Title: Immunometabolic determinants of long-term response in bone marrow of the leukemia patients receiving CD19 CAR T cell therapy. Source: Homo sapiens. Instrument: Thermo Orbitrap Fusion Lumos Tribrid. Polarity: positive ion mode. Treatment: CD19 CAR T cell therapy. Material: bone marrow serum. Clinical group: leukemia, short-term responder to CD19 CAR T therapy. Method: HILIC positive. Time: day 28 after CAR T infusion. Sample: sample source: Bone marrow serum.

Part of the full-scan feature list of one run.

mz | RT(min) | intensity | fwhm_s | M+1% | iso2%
301.0830 | 8.61 | 2.0e5 | 2 | - | -
343.0158 | 8.61 | 2.0e5 | 3 | - | -
309.0784 | 8.61 | 1.8e5 | 3 | - | -
231.0289 | 8.61 | 1.8e5 | 5 | - | -
171.0166 | 8.61 | 1.7e5 | 2 | - | -
317.0769 | 8.61 | 1.7e5 | 4 | - | -
87.0553 | 8.62 | 1.4e6 | 4 | - | -
116.0342 | 8.62 | 6.1e5 | 4 | - | -
519.1405 | 8.62 | 4.5e5 | 3 | - | -
122.0812 | 8.62 | 3.9e5 | 10 | - | -
325.0431 | 8.62 | 1.9e5 | 3 | - | -
354.0773 | 8.62 | 1.8e5 | 4 | - | -
74.0236 | 8.62 | 1.7e5 | 4 | - | -
213.9757 | 8.63 | 6.3e5 | 3 | - | -
332.0952 | 8.63 | 4.7e5 | 3 | - | -
310.1136 | 8.63 | 2.3e5 | 4 | - | -
360.1501 | 8.63 | 2.0e5 | 4 | - | -
385.1288 | 8.63 | 1.9e5 | 3 | - | -
274.0922 | 8.63 | 1.9e5 | 4 | - | -
170.0118 | 8.64 | 8.4e5 | 3 | - | -
139.1230 | 8.64 | 3.2e5 | 36 | - | -
414.0628 | 8.64 | 2.5e5 | 2 | - | -
80.1310 | 8.65 | 9.3e5 | 9 | - | -
195.0030 | 8.65 | 8.5e5 | 3 | - | -
118.1226 | 8.65 | 4.0e5 | 12 | - | -
300.1081 | 8.65 | 3.1e5 | 2 | - | -
475.0830 | 8.65 | 3.1e5 | 2 | - | -
177.0870 | 8.65 | 2.7e5 | 3 | - | -
429.0317 | 8.65 | 1.9e5 | 2 | - | -
98.9842 | 8.65 | 1.7e5 | 2 | - | -
373.1807 | 8.66 | 1.4e6 | 3 | 11 | -
214.0589 | 8.66 | 1.1e6 | 3 | - | -
435.1229 | 8.66 | 6.1e5 | 2 | - | -
115.0865 | 8.66 | 5.6e5 | 2 | - | -
413.1412 | 8.66 | 5.2e5 | 2 | - | -
351.1989 | 8.66 | 4.2e5 | 2 | - | -
391.1591 | 8.66 | 3.9e5 | 2 | - | -
457.1049 | 8.66 | 3.6e5 | 2 | - | -
113.0709 | 8.67 | 1.8e6 | 4 | 6 | -
153.0635 | 8.67 | 7.9e5 | 4 | - | -
395.1627 | 8.67 | 5.4e5 | 3 | 19 | -
199.0821 | 8.67 | 3.6e5 | 3 | - | -
70.0651 | 8.67 | 3.3e5 | 4 | - | -
229.1295 | 8.67 | 2.9e5 | 3 | - | -
114.0550 | 8.67 | 2.8e5 | 3 | - | -
177.1000 | 8.67 | 2.8e5 | 3 | - | -
389.1458 | 8.67 | 2.1e5 | 2 | - | -
181.0585 | 8.67 | 2.0e5 | 3 | - | -
141.0659 | 8.67 | 1.9e5 | 3 | - | -
251.1116 | 8.67 | 1.6e5 | 4 | - | -
417.1447 | 8.68 | 5.9e5 | 3 | 15 | -
139.9879 | 8.68 | 4.6e5 | 4 | - | -
374.1023 | 8.68 | 3.8e5 | 4 | - | -
150.0638 | 8.68 | 2.8e5 | 4 | - | -
164.0917 | 8.68 | 2.0e5 | 3 | - | -
352.1206 | 8.68 | 1.6e5 | 4 | - | -
264.1192 | 8.69 | 2.4e5 | 3 | - | -
388.1180 | 8.69 | 1.9e5 | 3 | - | -
247.1290 | 8.71 | 9.9e5 | 2 | - | -
269.1110 | 8.71 | 2.7e5 | 2 | - | -
291.0931 | 8.71 | 1.8e5 | 2 | - | -
191.0404 | 8.72 | 7.8e5 | 8 | - | -
125.1073 | 8.73 | 9.3e5 | 13 | - | -
104.9923 | 8.74 | 1.6e6 | 16 | 2 | -
311.1240 | 8.74 | 4.8e5 | 2 | - | -
268.9985 | 8.74 | 3.3e5 | 13 | - | -
262.1287 | 8.74 | 3.0e5 | 2 | - | -
333.1059 | 8.74 | 1.7e5 | 2 | - | -
148.0968 | 8.74 | 1.7e5 | 3 | - | -
262.9817 | 8.75 | 3.0e5 | 13 | - | -
300.9604 | 8.75 | 1.7e5 | 3 | - | -
173.0784 | 8.76 | 5.3e5 | 38 | - | -
280.9543 | 8.76 | 3.1e5 | 15 | - | -
241.0234 | 8.76 | 2.5e5 | 16 | - | -
384.1150 | 8.76 | 1.6e5 | 2 | - | -
128.9535 | 8.77 | 2.1e5 | 6 | - | -
236.9983 | 8.77 | 1.7e5 | 12 | - | -
186.9954 | 8.78 | 7.1e5 | 17 | 5 | -
118.1226 | 8.78 | 3.8e5 | 25 | - | -
327.2508 | 8.78 | 1.7e5 | 25 | - | -
124.0869 | 8.79 | 7.2e5 | 6 | - | -
279.6862 | 8.79 | 2.0e5 | 5 | 56 | -
250.1779 | 8.79 | 1.9e5 | 15 | - | -
216.9849 | 8.80 | 4.9e5 | 5 | - | -
122.0812 | 8.80 | 4.8e5 | 7 | - | -
194.1175 | 8.80 | 3.6e5 | 59 | - | -
266.1729 | 8.80 | 2.0e5 | 13 | - | -
106.0862 | 8.81 | 1.2e6 | 4 | 5 | -
147.0029 | 8.81 | 1.0e6 | 4 | - | -
118.0862 | 8.81 | 9.7e5 | 14 | 6 | -
402.9603 | 8.81 | 4.8e5 | 3 | - | -
271.0166 | 8.81 | 4.3e5 | 4 | - | -
286.1400 | 8.81 | 3.7e5 | 5 | - | -
103.0130 | 8.81 | 3.1e5 | 4 | - | -
132.0767 | 8.81 | 3.1e5 | 5 | - | -
168.9848 | 8.81 | 2.7e5 | 5 | - | -
292.9988 | 8.81 | 2.6e5 | 3 | - | -
190.9928 | 8.81 | 2.4e5 | 4 | - | -
220.1081 | 8.81 | 2.1e5 | 5 | - | -
104.0706 | 8.81 | 1.8e5 | 20 | - | -
380.9782 | 8.81 | 1.8e5 | 4 | - | -
358.9963 | 8.81 | 1.7e5 | 3 | - | -
80.1310 | 8.82 | 9.1e5 | 9 | - | -
144.9822 | 8.82 | 2.3e5 | 23 | - | -
220.1333 | 8.82 | 1.8e5 | 25 | - | -
197.9808 | 8.82 | 1.6e5 | 3 | - | -
296.2423 | 8.83 | 6.8e5 | 4 | 15 | -
125.0709 | 8.83 | 3.7e5 | 5 | - | -
257.1246 | 8.83 | 1.7e5 | 4 | - | -
139.9879 | 8.84 | 6.6e5 | 9 | - | -
159.1492 | 8.84 | 3.3e5 | 5 | - | -
106.0862 | 8.85 | 9.2e5 | 6 | - | -
140.0019 | 8.86 | 1.4e6 | 29 | - | -
126.1025 | 8.86 | 4.8e5 | 2 | - | -
180.9785 | 8.86 | 3.6e5 | 17 | - | -
229.2024 | 8.86 | 3.4e5 | 4 | - | -
283.0418 | 8.86 | 1.8e5 | 2 | - | -
214.0563 | 8.86 | 4.8e5 | 5 | - | -
153.0659 | 8.87 | 1.0e6 | 7 | - | -
286.0334 | 8.87 | 8.6e5 | 18 | 9 | 39
125.1073 | 8.87 | 7.5e5 | 2 | 11 | -
97.0760 | 8.87 | 7.2e5 | 10 | - | -
239.0140 | 8.87 | 3.6e5 | 5 | - | -
159.9700 | 8.87 | 3.5e5 | 37 | - | -
200.0230 | 8.87 | 3.0e5 | 19 | - | -
308.0154 | 8.87 | 2.0e5 | 7 | - | -
202.9942 | 8.87 | 2.0e5 | 32 | - | -
200.0406 | 8.88 | 8.9e5 | 5 | 8 | -
133.0608 | 8.88 | 8.8e5 | 2 | - | -
95.0603 | 8.88 | 8.6e5 | 14 | - | -
248.1130 | 8.88 | 7.8e5 | 3 | - | -
126.1025 | 8.88 | 7.2e5 | 5 | - | -
109.0760 | 8.88 | 6.2e5 | 5 | 11 | -
139.9879 | 8.88 | 5.9e5 | 24 | 8 | -
192.0744 | 8.88 | 4.0e5 | 6 | - | -
122.0712 | 8.88 | 3.5e5 | 4 | - | -
282.2264 | 8.88 | 3.3e5 | 3 | - | -
233.1133 | 8.88 | 1.7e5 | 3 | - | -
255.0646 | 8.89 | 2.0e5 | 2 | - | -
287.2443 | 8.90 | 8.1e5 | 4 | - | -
108.0556 | 8.90 | 3.9e5 | 3 | - | -
241.1295 | 8.90 | 2.7e5 | 4 | - | -
84.0443 | 8.91 | 1.2e6 | 2 | - | -
118.0862 | 8.91 | 6.7e5 | 4 | - | -
122.0712 | 8.91 | 4.5e5 | 3 | - | -
227.0338 | 8.91 | 2.5e5 | 5 | - | -
252.9931 | 8.91 | 2.2e5 | 6 | - | -
125.0709 | 8.92 | 1.8e6 | 6 | - | -
274.1875 | 8.92 | 5.1e5 | 4 | - | -
116.0706 | 8.92 | 4.5e5 | 5 | - | -
261.1446 | 8.92 | 2.9e5 | 2 | - | -
143.0815 | 8.92 | 1.9e5 | 13 | - | -
124.0869 | 8.93 | 1.8e6 | 17 | 7 | -
361.0593 | 8.93 | 1.3e6 | 3 | - | -
339.0773 | 8.93 | 8.5e5 | 2 | - | -
333.0605 | 8.93 | 8.2e5 | 3 | - | -
383.0413 | 8.93 | 7.4e5 | 2 | - | -
351.0333 | 8.93 | 7.3e5 | 3 | - | -
96.0681 | 8.93 | 7.2e5 | 9 | - | -
109.0760 | 8.93 | 6.5e5 | 4 | - | -
171.0892 | 8.93 | 6.4e5 | 8 | - | -
373.0150 | 8.93 | 5.8e5 | 2 | - | -
214.0062 | 8.93 | 5.1e5 | 3 | - | -
157.0737 | 8.93 | 5.0e5 | 9 | - | -
170.1009 | 8.93 | 4.8e5 | 9 | - | -
355.0423 | 8.93 | 3.1e5 | 3 | - | -
149.0575 | 8.93 | 3.0e5 | 3 | - | -
175.0713 | 8.93 | 2.8e5 | 2 | - | -
383.0268 | 8.93 | 2.3e5 | 4 | - | -
394.9971 | 8.93 | 2.0e5 | 2 | - | -
152.0473 | 8.93 | 1.7e5 | 26 | - | -
141.0658 | 8.93 | 1.7e5 | 15 | - | -
83.0603 | 8.94 | 1.6e6 | 19 | 5 | -
359.0496 | 8.94 | 8.8e5 | 4 | 10 | 30
118.0862 | 8.94 | 8.2e5 | 12 | - | -
381.0315 | 8.94 | 6.5e5 | 3 | - | -
93.0447 | 8.94 | 4.0e5 | 10 | - | -
80.0494 | 8.94 | 3.2e5 | 3 | - | -
172.1079 | 8.94 | 2.9e5 | 4 | - | -
353.0286 | 8.94 | 2.9e5 | 2 | - | -
131.0338 | 8.94 | 2.5e5 | 2 | - | -
85.0283 | 8.94 | 2.2e5 | 3 | - | -
241.0489 | 8.94 | 2.2e5 | 2 | - | -
375.0104 | 8.94 | 2.2e5 | 2 | - | -
81.0447 | 8.95 | 5.8e5 | 20 | - | -
568.1846 | 8.96 | 1.6e5 | 5 | - | -
158.1286 | 8.97 | 7.8e5 | 5 | - | -
144.0655 | 8.97 | 6.4e5 | 2 | - | -
116.0706 | 8.97 | 5.9e5 | 12 | - | -
238.0921 | 8.97 | 5.1e5 | 2 | - | -
260.0740 | 8.97 | 3.9e5 | 2 | - | -
204.1473 | 8.97 | 3.7e5 | 6 | - | -
418.1932 | 8.97 | 2.7e5 | 2 | - | -
82.0525 | 8.97 | 2.1e5 | 14 | - | -
106.0498 | 8.97 | 2.0e5 | 2 | - | -
256.0928 | 8.97 | 1.9e5 | 2 | - | -
282.0561 | 8.97 | 1.9e5 | 2 | - | -
98.0600 | 8.97 | 1.7e5 | 3 | - | -
178.0587 | 8.98 | 1.7e6 | 10 | 7 | -
225.1323 | 8.98 | 4.8e5 | 3 | - | -
273.0210 | 8.98 | 3.2e5 | 13 | - | -
367.0659 | 8.98 | 2.2e5 | 6 | - | -
175.9852 | 8.98 | 2.0e5 | 20 | - | -
389.0479 | 8.98 | 1.6e5 | 4 | - | -
192.0743 | 8.99 | 3.4e5 | 6 | - | -
141.9834 | 8.99 | 2.3e5 | 32 | - | -
293.9997 | 9.00 | 5.4e5 | 9 | - | -
142.9480 | 9.00 | 4.9e5 | 2 | - | -
97.0760 | 9.00 | 4.8e5 | 6 | - | -
186.9953 | 9.00 | 3.3e5 | 8 | - | -
180.9785 | 9.00 | 2.6e5 | 12 | - | -
295.9951 | 9.00 | 2.0e5 | 10 | - | -
175.0534 | 9.00 | 1.9e5 | 39 | - | -
176.0666 | 9.01 | 1.5e6 | 3 | - | -
274.0131 | 9.01 | 1.3e6 | 16 | - | -
104.9922 | 9.01 | 9.6e5 | 2 | - | -
241.0795 | 9.01 | 5.1e5 | 2 | - | -
263.0615 | 9.01 | 2.7e5 | 2 | - | -
216.1455 | 9.01 | 1.7e5 | 3 | - | -
309.9735 | 9.02 | 2.1e5 | 9 | - | -
126.1364 | 9.03 | 1.4e6 | 12 | - | -
125.1073 | 9.03 | 7.7e5 | 13 | - | -
260.1970 | 9.03 | 6.6e5 | 3 | - | -
324.0456 | 9.03 | 2.9e5 | 3 | - | -
204.0865 | 9.03 | 1.9e5 | 5 | - | -
376.9934 | 9.04 | 1.5e6 | 3 | 11 | 54
106.0862 | 9.04 | 8.5e5 | 9 | - | -
178.0087 | 9.04 | 5.8e5 | 3 | - | -
380.9892 | 9.04 | 4.7e5 | 3 | - | -
284.0532 | 9.04 | 3.7e5 | 4 | - | -
398.9753 | 9.04 | 2.2e5 | 4 | - | -
345.0340 | 9.04 | 1.7e5 | 3 | - | -
315.0801 | 9.05 | 3.1e5 | 2 | - | -
317.1456 | 9.05 | 2.5e5 | 2 | - | -
88.0393 | 9.05 | 2.2e5 | 5 | - | -
99.0552 | 9.05 | 1.9e5 | 23 | - | -
171.1491 | 9.06 | 1.0e6 | 5 | 8 | -
100.0757 | 9.06 | 3.9e5 | 5 | - | -
245.1133 | 9.06 | 3.7e5 | 2 | - | -
249.1082 | 9.07 | 1.0e6 | 3 | - | -
276.1192 | 9.07 | 2.0e5 | 5 | - | -
246.1085 | 9.07 | 1.8e5 | 4 | - | -
143.1179 | 9.08 | 1.5e6 | 4 | 7 | -
350.0154 | 9.08 | 1.2e6 | 2 | - | -
130.0862 | 9.08 | 7.4e5 | 5 | - | -
210.1213 | 9.08 | 6.6e5 | 4 | - | -
260.0531 | 9.08 | 3.7e5 | 2 | - | -
479.0467 | 9.08 | 3.2e5 | 5 | 18 | -
170.1287 | 9.08 | 2.4e5 | 3 | - | -
120.0808 | 9.08 | 2.1e5 | 39 | - | -
371.9975 | 9.08 | 2.0e5 | 2 | - | -
302.0198 | 9.09 | 1.9e6 | 5 | 12 | -
367.9913 | 9.09 | 1.7e6 | 5 | 12 | -
344.0142 | 9.09 | 9.6e5 | 5 | 11 | -
108.0556 | 9.09 | 8.9e5 | 14 | - | -
324.0017 | 9.09 | 5.2e5 | 5 | 11 | -
140.1183 | 9.09 | 2.5e5 | 4 | - | -
178.2897 | 9.09 | 2.4e5 | 6 | - | -
614.7817 | 9.09 | 1.9e5 | 2 | - | -
300.0245 | 9.09 | 1.7e5 | 3 | - | -
389.9734 | 9.10 | 5.7e5 | 5 | 13 | -
363.0360 | 9.10 | 3.3e5 | 5 | - | -
443.9865 | 9.10 | 3.0e5 | 5 | 23 | -
260.1605 | 9.10 | 2.9e5 | 3 | - | -
465.9681 | 9.10 | 2.3e5 | 5 | - | -
632.3017 | 9.10 | 2.1e5 | 2 | - | -
258.0298 | 9.10 | 2.0e5 | 5 | - | -
140.0019 | 9.11 | 1.3e6 | 6 | - | -
231.0978 | 9.11 | 3.0e5 | 2 | - | -
228.0198 | 9.11 | 2.2e5 | 24 | - | -
157.0971 | 9.11 | 2.0e5 | 3 | - | -
357.2496 | 9.12 | 9.5e5 | 3 | 18 | -
349.0176 | 9.12 | 5.8e5 | 3 | - | -
156.1131 | 9.12 | 3.6e5 | 4 | - | -
675.8177 | 9.12 | 3.2e5 | 2 | - | -
196.1057 | 9.12 | 3.0e5 | 3 | - | -
288.2535 | 9.12 | 2.5e5 | 15 | - | -
243.0977 | 9.12 | 2.0e5 | 7 | - | -
210.9931 | 9.12 | 2.0e5 | 17 | - | -
351.0131 | 9.12 | 1.8e5 | 3 | - | -
241.1296 | 9.12 | 1.6e5 | 3 | - | -
126.1365 | 9.13 | 1.4e6 | 12 | - | -
246.1813 | 9.13 | 1.0e6 | 3 | 13 | -
84.0807 | 9.13 | 8.4e5 | 5 | 7 | -
527.1580 | 9.13 | 7.7e5 | 4 | 23 | -
227.0641 | 9.13 | 4.7e5 | 3 | - | -
129.1022 | 9.13 | 3.0e5 | 15 | - | -
325.1131 | 9.13 | 2.0e5 | 4 | - | -
274.0922 | 9.13 | 1.9e5 | 3 | - | -
226.1803 | 9.13 | 1.9e5 | 16 | - | -
268.1028 | 9.13 | 1.8e5 | 2 | - | -
250.1779 | 9.13 | 1.7e5 | 6 | - | -
187.0715 | 9.14 | 1.6e6 | 2 | 7 | -
522.2027 | 9.14 | 7.2e5 | 5 | - | -
228.1959 | 9.14 | 3.0e5 | 20 | - | -
130.0862 | 9.15 | 1.7e6 | 2 | - | -
98.0964 | 9.15 | 4.8e5 | 2 | - | -
336.1403 | 9.15 | 3.1e5 | 2 | - | -
191.0662 | 9.16 | 1.1e6 | 3 | - | -
130.0498 | 9.16 | 9.6e5 | 4 | 6 | -
84.0444 | 9.17 | 4.9e5 | 8 | - | -
320.0831 | 9.17 | 4.2e5 | 3 | - | -
305.1457 | 9.17 | 4.1e5 | 2 | - | -
302.1348 | 9.17 | 2.0e5 | 2 | - | -
259.0925 | 9.17 | 1.8e5 | 2 | - | -
148.0605 | 9.18 | 4.5e5 | 5 | - | -
235.0927 | 9.19 | 8.5e5 | 3 | - | -
445.2518 | 9.19 | 4.3e5 | 3 | - | -
98.0964 | 9.19 | 3.9e5 | 4 | - | -
217.0820 | 9.19 | 2.1e5 | 3 | - | -
253.0796 | 9.19 | 1.7e5 | 4 | - | -
211.1166 | 9.19 | 1.7e5 | 4 | - | -
144.1019 | 9.19 | 1.7e5 | 6 | - | -
339.0791 | 9.20 | 5.8e5 | 3 | - | -
144.1132 | 9.20 | 3.8e5 | 5 | - | -
733.3307 | 9.20 | 6.9e5 | 2 | 80 | -
319.1250 | 9.20 | 5.4e5 | 3 | - | -
200.0406 | 9.20 | 2.0e5 | 4 | - | -
233.1498 | 9.20 | 2.0e5 | 3 | - | -
335.0739 | 9.21 | 6.7e5 | 3 | - | -
80.1310 | 9.22 | 7.9e5 | 4 | - | -
246.1450 | 9.22 | 7.2e5 | 3 | - | -
304.0398 | 9.22 | 7.0e5 | 3 | - | -
317.1821 | 9.22 | 6.3e5 | 3 | - | -
262.1035 | 9.22 | 5.0e5 | 4 | - | -
221.0769 | 9.22 | 4.4e5 | 2 | - | -
142.0264 | 9.22 | 2.0e5 | 17 | - | -
161.0379 | 9.22 | 1.8e5 | 4 | - | -
191.1390 | 9.23 | 1.4e6 | 3 | - | -
219.0828 | 9.23 | 3.6e5 | 2 | - | -
606.1406 | 9.23 | 1.8e5 | 2 | - | -
176.1158 | 9.24 | 1.7e6 | 4 | 7 | -
158.0924 | 9.24 | 1.2e6 | 3 | 9 | -
125.1073 | 9.24 | 5.2e5 | 12 | - | -
173.0787 | 9.24 | 3.7e5 | 5 | - | -
179.0904 | 9.24 | 3.3e5 | 2 | - | -
157.1084 | 9.24 | 1.7e5 | 4 | - | -
127.0979 | 9.25 | 1.9e6 | 4 | 6 | -
124.0869 | 9.25 | 7.2e5 | 15 | - | -
72.0807 | 9.25 | 5.5e5 | 2 | - | -
295.0684 | 9.25 | 4.0e5 | 2 | - | -
344.0587 | 9.25 | 3.9e5 | 2 | - | -
447.1978 | 9.25 | 3.8e5 | 4 | - | -
303.1665 | 9.25 | 2.8e5 | 4 | - | -
232.1293 | 9.25 | 2.3e5 | 3 | - | -
238.0382 | 9.25 | 2.0e5 | 3 | - | -
114.1025 | 9.25 | 1.7e5 | 4 | - | -
574.2940 | 9.26 | 1.8e6 | 2 | 23 | -
102.0913 | 9.26 | 1.3e6 | 2 | - | -
322.0770 | 9.26 | 1.1e6 | 3 | - | -
205.1547 | 9.26 | 6.5e5 | 4 | 10 | -
419.1921 | 9.26 | 2.8e5 | 2 | - | -
145.1085 | 9.26 | 1.8e5 | 5 | - | -
248.0879 | 9.26 | 1.7e5 | 4 | - | -
358.1022 | 9.26 | 1.6e5 | 2 | - | -
99.0917 | 9.27 | 1.6e6 | 2 | - | -
391.1857 | 9.27 | 1.6e6 | 3 | 13 | -
117.1022 | 9.27 | 8.6e5 | 5 | - | -
267.0622 | 9.27 | 6.8e5 | 6 | - | -
148.1097 | 9.27 | 5.7e5 | 5 | - | -
293.2186 | 9.27 | 3.7e5 | 3 | - | -
112.0757 | 9.27 | 3.3e5 | 4 | - | -
511.1345 | 9.27 | 3.1e5 | 2 | - | -
174.0876 | 9.27 | 3.1e5 | 4 | - | -
146.0926 | 9.27 | 3.1e5 | 5 | - | -
112.0869 | 9.27 | 2.8e5 | 6 | - | -
489.1528 | 9.28 | 1.6e6 | 4 | 15 | 8
245.0804 | 9.28 | 8.0e5 | 3 | - | -
587.1202 | 9.28 | 4.1e5 | 2 | - | -
258.1102 | 9.28 | 3.4e5 | 4 | - | -
365.0294 | 9.28 | 3.3e5 | 3 | - | -
128.0707 | 9.28 | 2.3e5 | 7 | - | -
82.0651 | 9.28 | 1.9e5 | 6 | - | -
111.0553 | 9.29 | 1.0e6 | 4 | - | -
133.0277 | 9.29 | 7.2e5 | 2 | - | -
118.0862 | 9.29 | 6.7e5 | 5 | - | -
85.0648 | 9.29 | 6.7e5 | 6 | - | -
343.0474 | 9.29 | 3.2e5 | 2 | - | -
285.1194 | 9.29 | 2.9e5 | 3 | - | -
162.1125 | 9.29 | 2.9e5 | 22 | - | -
191.0662 | 9.29 | 2.2e5 | 2 | - | -
144.9823 | 9.29 | 2.2e5 | 4 | - | -
137.9831 | 9.29 | 1.7e5 | 2 | - | -
277.1030 | 9.30 | 7.8e5 | 2 | - | -
377.1693 | 9.30 | 5.8e5 | 4 | 18 | -
475.1372 | 9.30 | 4.5e5 | 2 | - | -
100.0757 | 9.30 | 3.8e5 | 7 | - | -
218.9748 | 9.30 | 2.0e5 | 4 | - | -
106.0862 | 9.31 | 4.6e5 | 4 | - | -
363.1542 | 9.31 | 2.2e5 | 2 | - | -
117.0738 | 9.32 | 1.6e6 | 3 | 9 | -
147.1169 | 9.32 | 5.8e5 | 4 | - | -
130.0913 | 9.32 | 3.3e5 | 6 | - | -
279.2028 | 9.32 | 2.8e5 | 5 | - | -
271.1038 | 9.32 | 2.8e5 | 4 | - | -
134.0941 | 9.32 | 2.6e5 | 5 | - | -
130.0919 | 9.32 | 1.8e5 | 4 | - | -
169.0947 | 9.33 | 1.2e6 | 8 | 7 | -
70.0651 | 9.33 | 1.1e6 | 5 | - | -
72.0807 | 9.33 | 7.7e5 | 6 | - | -
